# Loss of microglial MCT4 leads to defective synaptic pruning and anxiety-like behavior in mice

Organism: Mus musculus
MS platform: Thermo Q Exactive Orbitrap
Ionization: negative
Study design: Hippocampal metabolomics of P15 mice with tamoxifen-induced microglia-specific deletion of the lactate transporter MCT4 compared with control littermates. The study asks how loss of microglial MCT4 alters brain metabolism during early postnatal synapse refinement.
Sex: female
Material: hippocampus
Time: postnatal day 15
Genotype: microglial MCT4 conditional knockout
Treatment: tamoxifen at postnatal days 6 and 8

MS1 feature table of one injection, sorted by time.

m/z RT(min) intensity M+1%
355.909 1.68 1.3e4 -
100.963 1.68 1.3e4 -
356.907 1.68 1.2e4 -
342.891 1.68 1.2e4 -
199.918 1.68 9.9e3 -
393.962 1.68 9.2e3 -
392.964 1.68 8.8e3 -
336.902 1.68 7.8e3 -
337.900 1.68 7.5e3 -
204.983 1.68 7.4e3 -
104.927 1.68 7.1e3 -
217.012 1.68 7.0e3 -
340.879 1.68 5.9e3 -
354.911 1.68 5.7e3 -
380.944 1.68 5.4e3 -
234.986 1.68 5.3e3 -
357.904 1.68 5.2e3 -
180.939 1.68 4.6e3 -
217.016 1.68 4.1e3 -
234.963 1.68 4.1e3 -
164.020 1.69 3.8e4 -
215.128 1.69 2.6e4 -
369.924 1.69 8.5e3 -
244.982 1.69 5.5e3 -
304.958 1.69 5.5e3 -
352.913 1.69 4.1e3 -
219.077 1.70 2.0e4 -
164.070 1.70 1.1e4 -
145.086 1.70 7.5e3 -
163.061 1.70 5.7e3 -
257.103 1.70 5.3e3 -
90.932 1.70 5.6e4 -
157.086 1.70 4.5e4 -
271.070 1.70 3.5e4 -
123.055 1.70 3.1e4 -
183.102 1.70 2.3e4 -
133.051 1.70 2.1e4 -
158.938 1.70 1.9e4 -
215.010 1.70 1.5e4 -
242.943 1.70 1.3e4 -
